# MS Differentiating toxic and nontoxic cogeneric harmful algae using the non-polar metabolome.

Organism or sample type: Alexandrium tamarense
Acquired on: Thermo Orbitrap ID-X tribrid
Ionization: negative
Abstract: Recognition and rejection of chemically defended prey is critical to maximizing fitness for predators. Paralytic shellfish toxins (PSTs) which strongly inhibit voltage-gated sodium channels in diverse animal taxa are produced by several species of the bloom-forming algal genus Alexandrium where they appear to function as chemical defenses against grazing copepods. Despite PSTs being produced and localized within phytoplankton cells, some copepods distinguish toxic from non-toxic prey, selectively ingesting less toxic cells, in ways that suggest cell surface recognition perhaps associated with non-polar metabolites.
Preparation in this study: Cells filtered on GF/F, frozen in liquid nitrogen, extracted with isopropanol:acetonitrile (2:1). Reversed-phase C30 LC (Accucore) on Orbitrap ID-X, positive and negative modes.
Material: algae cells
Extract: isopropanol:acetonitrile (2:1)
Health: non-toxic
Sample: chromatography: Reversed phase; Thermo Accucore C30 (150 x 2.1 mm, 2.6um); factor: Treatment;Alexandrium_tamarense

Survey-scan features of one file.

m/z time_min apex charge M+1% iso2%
1551.063 3.53 1.0e5 1 110 -
1237.778 3.53 9.7e4 1 105 -
327.233 3.53 7.3e4 - - -
957.580 3.54 3.3e5 1 65 22
717.495 3.54 1.6e5 1 65 -
850.589 3.54 1.4e5 - - -
629.024 3.54 7.8e4 - - -
625.422 3.55 2.1e5 - - -
666.495 3.55 1.5e5 1 57 -
883.627 3.55 8.5e4 - - -
839.532 3.56 3.2e5 1 57 14
1506.108 3.56 8.2e4 1 77 -
974.610 3.56 7.6e4 - - -
894.588 3.57 3.5e5 1 56 23
467.422 3.57 1.2e5 - - -
739.500 3.57 8.9e4 - - -
1495.060 3.58 1.2e5 1 80 36
1634.192 3.58 4.1e5 1 105 50
972.604 3.58 3.9e5 1 75 -
793.507 3.59 2.8e5 1 70 -
933.580 3.59 1.3e5 1 81 -
1651.119 3.59 8.0e4 1 105 74
805.558 3.60 3.2e5 1 48 -
842.561 3.60 1.2e5 1 79 -
764.545 3.60 7.9e4 - - -
743.487 3.61 2.1e5 - - -
1629.130 3.61 1.8e5 1 96 58
1741.138 3.61 9.8e4 1 122 -
930.631 3.61 9.7e4 1 67 -
731.487 3.62 3.2e5 1 44 -
1500.091 3.62 7.2e4 - - -
499.431 3.63 1.5e5 1 31 -
1656.178 3.63 1.1e5 1 89 55
697.449 3.63 8.6e4 1 53 -
905.544 3.64 2.6e5 1 57 -
1521.072 3.64 1.8e5 1 83 32
1633.079 3.64 1.2e5 1 129 50
1606.031 3.64 1.2e5 1 97 -
910.536 3.65 3.7e5 1 71 -
759.482 3.65 3.3e5 1 46 38
883.488 3.65 3.2e5 1 54 -
804.584 3.65 2.3e5 1 56 -
949.506 3.65 1.9e5 1 71 -
660.461 3.65 1.8e5 1 32 -
999.498 3.65 1.5e5 1 61 -
813.548 3.65 1.1e5 1 56 -
173.435 3.65 1.0e5 - - -
703.473 3.65 7.8e4 - - -
1051.490 3.65 7.2e4 - - -
786.530 3.66 3.9e5 1 44 31
902.586 3.66 1.9e5 1 42 -
789.529 3.66 1.2e5 1 35 -
786.501 3.66 1.1e5 - - -
351.008 3.66 1.0e5 - - -
696.542 3.66 1.0e5 - - -
951.599 3.66 9.0e4 - - -
538.347 3.66 7.9e4 - - -
806.542 3.67 4.6e5 1 47 19
1017.577 3.67 4.4e5 1 70 23
821.553 3.67 2.6e5 1 59 -
933.567 3.67 2.2e5 1 61 -
1259.702 3.67 2.1e5 1 58 30
801.516 3.67 1.8e5 1 51 -
433.263 3.67 1.5e5 - - -
1617.141 3.67 9.8e4 1 122 -
815.532 3.67 9.6e4 1 44 -
368.998 3.67 7.4e4 - - -
633.429 3.68 2.1e5 1 44 37
701.500 3.68 1.5e5 1 45 -
986.504 3.68 8.4e4 - - -
505.011 3.68 8.3e4 - - -
401.005 3.68 7.3e4 - - -
867.530 3.69 3.2e5 1 60 -
723.465 3.69 2.0e5 1 41 -
1045.576 3.69 1.5e5 1 62 -
862.567 3.69 1.1e5 - - -
467.422 3.69 1.1e5 - - -
455.014 3.69 1.0e5 - - -
1361.918 3.69 9.5e4 1 93 -
897.589 3.69 8.5e4 - - -
515.016 3.69 7.8e4 - - -
693.429 3.70 3.2e5 1 42 -
983.595 3.70 2.1e5 1 55 -
958.612 3.70 1.7e5 1 51 -
913.498 3.70 1.6e5 1 55 -
897.642 3.70 1.6e5 1 58 -
455.422 3.70 1.3e5 - - -
419.032 3.70 8.8e4 - - -
209.004 3.70 7.6e4 - - -
746.469 3.70 4.0e5 - - -
815.453 3.70 2.6e5 1 52 -
293.176 3.70 2.2e5 - - -
1093.303 3.70 2.0e5 1 47 -
345.104 3.70 1.9e5 - - -
811.497 3.70 8.6e4 1 57 -
823.569 3.71 4.3e5 1 46 17
299.099 3.71 3.9e5 - - -
795.527 3.71 1.8e5 - - -
695.525 3.71 1.7e5 1 48 -
664.516 3.71 1.4e5 1 46 -
845.542 3.71 1.3e5 - - -
565.360 3.71 1.0e5 - - -
993.597 3.71 9.0e4 - - -
903.640 3.71 8.9e4 - - -
537.018 3.71 8.4e4 - - -
749.515 3.71 8.2e4 - - -
415.021 3.71 7.4e4 - - -
863.601 3.72 3.1e5 1 57 -
1013.514 3.72 2.9e5 1 84 31
1161.636 3.72 1.8e5 1 70 -
159.975 3.72 1.4e5 - - -
806.498 3.72 1.4e5 1 43 -
968.684 3.72 1.2e5 - - -
608.246 3.72 1.2e5 - - -
720.448 3.72 1.1e5 - - -
1126.659 3.72 9.2e4 - - -
746.507 3.72 8.9e4 - - -
633.035 3.72 8.9e4 - - -
276.992 3.72 8.9e4 - - -
569.022 3.72 7.6e4 - - -
433.012 3.72 7.4e4 - - -
686.476 3.73 3.0e5 1 40 -
842.579 3.73 1.8e5 1 54 -
405.017 3.73 1.1e5 - - -
788.533 3.73 8.9e4 - - -
861.498 3.74 2.5e5 1 46 -
259.002 3.74 1.3e5 - - -
1307.639 3.74 1.1e5 1 76 -
907.488 3.74 9.4e4 - - -
479.091 3.74 7.5e4 - - -
529.031 3.74 7.4e4 - - -
967.508 3.75 3.7e5 1 80 21
1071.633 3.75 3.3e5 1 50 23
906.632 3.75 3.1e5 1 67 -
933.539 3.75 2.7e5 1 71 24
291.008 3.75 1.2e5 - - -
387.026 3.75 1.1e5 - - -
1043.561 3.75 9.6e4 1 65 -
688.516 3.75 8.9e4 - - -
332.998 3.75 8.7e4 - - -
220.984 3.75 7.8e4 - - -
174.956 3.75 7.6e4 - - -
837.585 3.75 7.6e4 - - -
451.039 3.75 7.4e4 - - -
783.483 3.75 7.1e4 - - -
793.503 3.76 4.4e5 1 46 11
748.498 3.76 2.9e5 1 50 -
635.453 3.76 2.0e5 1 49 -
816.519 3.76 1.9e5 - - -
882.610 3.76 1.5e5 - - -
902.637 3.76 1.3e5 - - -
933.504 3.76 1.2e5 1 43 -
809.498 3.76 1.2e5 1 74 -
308.998 3.76 1.0e5 - - -
963.549 3.76 9.6e4 1 49 -
519.027 3.76 7.7e4 - - -
273.017 3.76 7.6e4 - - -
699.465 3.77 3.6e5 1 59 -
905.544 3.77 2.5e5 1 56 -
789.516 3.77 2.1e5 1 47 -
727.500 3.77 1.6e5 1 42 -
1165.637 3.77 1.1e5 1 63 -
698.468 3.77 1.1e5 - - -
1027.583 3.77 1.0e5 - - -
969.687 3.77 7.3e4 - - -
875.600 3.77 7.1e4 - - -
765.516 3.78 1.4e5 - - -
832.596 3.78 8.5e4 1 55 -
465.018 3.78 8.0e4 - - -
1620.126 3.79 7.3e4 - - -
705.489 3.80 2.7e5 1 50 -
667.469 3.81 1.1e5 - - -
958.574 3.81 8.8e4 - - -
1897.246 3.82 1.4e5 1 136 68
749.515 3.82 1.3e5 1 61 -
849.609 3.82 1.2e5 - - -
830.535 3.82 8.8e4 - - -
1649.208 3.82 1.5e5 - - -
1634.164 3.82 7.5e4 1 91 -
173.435 3.83 1.5e5 - - -
784.558 3.84 1.8e5 1 75 23
1469.093 3.84 8.0e4 1 50 -
593.432 3.84 7.3e4 - - -
1679.193 3.85 1.3e5 1 71 64
852.638 3.85 7.2e4 - - -
784.574 3.86 2.5e5 1 48 17
846.529 3.86 1.8e5 1 39 -
173.436 3.86 1.5e5 - - -
851.624 3.86 1.3e5 - - -
837.652 3.86 1.2e5 - - -
847.521 3.87 1.5e5 - - -
742.503 3.87 1.2e5 - - -
1712.180 3.87 1.1e5 1 138 68
1544.161 3.87 9.2e4 1 113 90
913.586 3.89 4.4e5 1 38 -
1505.071 3.89 2.4e5 1 97 59
586.331 3.89 1.2e5 - - -
746.542 3.89 7.9e4 - - -
756.518 3.90 8.4e4 - - -
796.530 3.91 3.0e5 - - -
